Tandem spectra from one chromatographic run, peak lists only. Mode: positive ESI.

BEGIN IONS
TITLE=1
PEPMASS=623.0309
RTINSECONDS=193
623.0319 100
558.0126 31
541.0095 11
540.0037 88
477.9896 33
475.9936 20
455.9874 13
415.9698 13
413.9774 10
393.9709 16
END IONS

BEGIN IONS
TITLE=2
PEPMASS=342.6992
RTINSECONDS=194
244.1385 14
243.1346 95
230.1141 16
216.1426 13
215.1389 100
213.0866 27
185.1641 7
183.1499 7
133.0600 9
86.0967 20
END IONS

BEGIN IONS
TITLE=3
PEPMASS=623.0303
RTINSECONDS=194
623.0327 100
558.0168 32
541.0085 9
540.0060 95
477.9886 35
475.9913 15
455.9885 17
415.9714 18
413.9813 13
393.9705 20
END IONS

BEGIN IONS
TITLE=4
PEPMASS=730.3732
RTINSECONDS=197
730.3784 28
560.2758 20
515.2880 46
514.2861 57
489.2328 22
486.2650 24
316.1527 19
284.1259 49
245.1153 100
217.1342 23
END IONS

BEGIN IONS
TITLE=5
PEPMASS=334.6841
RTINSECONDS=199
309.1423 18
229.1543 47
212.1032 50
201.1234 100
195.0768 28
184.1065 26
167.0826 32
156.1024 37
141.1019 21
125.0715 18
END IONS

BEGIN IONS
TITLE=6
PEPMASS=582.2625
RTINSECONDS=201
534.2275 14
385.2412 12
367.2306 15
272.1589 16
230.1144 100
215.1390 28
213.0849 14
197.1288 29
186.1213 17
169.1349 17
END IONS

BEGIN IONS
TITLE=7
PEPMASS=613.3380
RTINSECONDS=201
613.3420 100
284.1240 22
229.1509 14
229.1136 11
227.1004 13
214.1185 12
213.0837 13
186.1259 23
169.1388 11
129.1006 19
END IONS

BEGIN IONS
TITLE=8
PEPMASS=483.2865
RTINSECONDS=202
409.2436 6
316.1886 5
308.1970 8
229.1565 3
216.1404 15
215.1385 100
211.1443 18
195.1150 4
183.1505 16
169.1354 4
END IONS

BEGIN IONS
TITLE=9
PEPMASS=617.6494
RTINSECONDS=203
342.1843 22
341.1831 100
326.2071 24
293.1620 14
245.1295 17
244.1305 52
230.1168 23
229.1557 13
211.1461 11
120.0805 11
END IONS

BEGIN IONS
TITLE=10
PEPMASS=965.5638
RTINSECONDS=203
965.5708 100
752.4391 19
751.4420 18
650.3950 7
439.2949 7
428.2147 19
244.1258 7
230.1135 11
229.1572 11
211.1432 14
END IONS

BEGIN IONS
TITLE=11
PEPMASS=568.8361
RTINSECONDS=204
468.2457 9
339.2027 5
329.1814 3
231.1164 12
230.1135 100
226.1186 5
213.0867 7
END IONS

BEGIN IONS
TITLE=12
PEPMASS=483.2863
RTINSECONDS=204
409.2477 7
391.2390 6
316.1896 6
308.1993 7
230.1152 4
216.1418 9
215.1392 100
211.1454 17
199.1127 4
183.1503 17
END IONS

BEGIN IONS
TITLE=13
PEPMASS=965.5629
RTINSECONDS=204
965.5657 100
753.4297 7
752.4365 13
751.4307 31
650.3840 10
643.3255 7
527.2802 8
428.2184 20
230.1124 8
211.1428 6
END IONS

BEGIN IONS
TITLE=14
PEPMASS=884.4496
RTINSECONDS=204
884.4537 100
882.7399 8
710.3618 22
682.3543 8
597.2708 10
569.2801 11
516.2867 23
231.1182 10
230.1128 13
169.1369 8
END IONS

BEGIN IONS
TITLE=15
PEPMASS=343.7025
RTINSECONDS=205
311.1832 18
229.1549 37
217.1339 21
214.1298 100
197.1037 33
186.1341 24
169.1076 50
157.1104 14
155.0801 18
112.0862 24
END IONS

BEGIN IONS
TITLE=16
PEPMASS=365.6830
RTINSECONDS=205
245.1685 12
245.1283 14
244.1662 88
226.1552 11
217.1336 39
215.0844 10
167.0814 100
147.1124 36
130.0872 11
129.1025 10
END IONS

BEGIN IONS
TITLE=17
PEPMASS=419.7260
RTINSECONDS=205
399.2024 19
365.2199 19
337.2223 50
252.1345 21
245.1280 22
230.1132 100
217.1327 30
213.0873 28
183.1496 46
155.0815 33
END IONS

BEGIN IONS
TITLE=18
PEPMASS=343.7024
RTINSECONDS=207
311.1855 14
229.1552 33
217.1337 16
214.1299 100
197.1028 40
186.1356 26
169.1083 46
157.1085 22
155.0816 19
112.0861 27
END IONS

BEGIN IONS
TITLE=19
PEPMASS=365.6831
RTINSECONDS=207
245.1686 14
245.1299 11
244.1658 100
226.1540 15
217.1332 36
167.0820 95
147.1127 31
130.0849 12
129.1029 8
120.0804 8
END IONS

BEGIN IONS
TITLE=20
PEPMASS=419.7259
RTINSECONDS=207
399.2049 23
365.2198 20
337.2227 52
252.1366 28
245.1277 31
230.1132 100
217.1327 28
213.0863 39
183.1496 44
155.0814 53
END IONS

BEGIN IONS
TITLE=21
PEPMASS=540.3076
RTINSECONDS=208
537.3033 7
409.2437 7
316.1868 8
308.1994 9
228.1333 15
216.1413 10
215.1391 100
201.1426 7
200.1395 70
183.1134 6
END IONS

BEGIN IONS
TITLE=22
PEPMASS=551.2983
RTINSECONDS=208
437.7360 12
327.2095 10
326.2074 100
229.1557 15
228.1315 17
215.1391 19
201.1384 7
200.1390 53
183.1111 5
155.1164 10
END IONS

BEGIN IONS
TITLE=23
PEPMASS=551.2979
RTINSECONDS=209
437.7338 9
327.2105 9
326.2068 100
247.1125 11
229.1513 21
228.1346 19
215.1390 16
201.1422 6
200.1392 58
183.1474 7
END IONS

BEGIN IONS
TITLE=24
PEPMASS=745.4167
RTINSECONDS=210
745.4197 100
472.2448 4
428.2108 6
417.1850 5
344.1213 6
230.1124 8
229.1581 9
215.1410 4
211.1460 4
133.0870 9
END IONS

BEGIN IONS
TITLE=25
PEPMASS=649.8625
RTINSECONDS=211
440.2538 13
429.2151 22
428.2125 81
331.1613 26
323.1684 21
244.1292 54
231.1171 13
230.1134 100
229.1568 16
212.1376 21
END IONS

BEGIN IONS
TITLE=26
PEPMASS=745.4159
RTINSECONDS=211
745.4226 100
742.4186 11
417.1838 10
344.1881 11
244.1655 14
244.1349 13
229.1542 16
226.1200 13
197.1298 12
183.1487 11
END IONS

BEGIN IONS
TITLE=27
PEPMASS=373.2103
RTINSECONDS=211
268.1462 10
245.1272 12
229.1540 100
217.1330 13
211.1218 14
195.1548 12
183.1483 14
166.0965 22
120.0798 18
116.0736 10
END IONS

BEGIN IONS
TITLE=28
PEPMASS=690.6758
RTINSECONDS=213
451.2899 24
440.2489 33
428.2131 55
331.1658 10
323.1678 9
255.1728 9
244.1286 100
230.1149 10
215.1370 10
120.0799 10
END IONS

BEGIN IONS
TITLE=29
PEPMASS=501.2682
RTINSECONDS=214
468.2441 22
292.1270 30
272.1613 37
230.1136 100
215.1394 93
213.0878 26
197.1292 22
169.1351 17
155.0816 23
136.0749 27
END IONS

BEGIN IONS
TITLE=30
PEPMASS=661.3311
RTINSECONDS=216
659.3344 38
344.1833 23
341.1806 100
286.1836 15
284.1269 17
263.1391 15
245.1199 17
244.1326 55
230.1124 34
229.1549 48
END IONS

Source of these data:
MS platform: maXis
Treatment: Tyrosocholic acid
Time: 0 h
Setting: bioreactor
Project: Bile Acid Bioreactor Samples
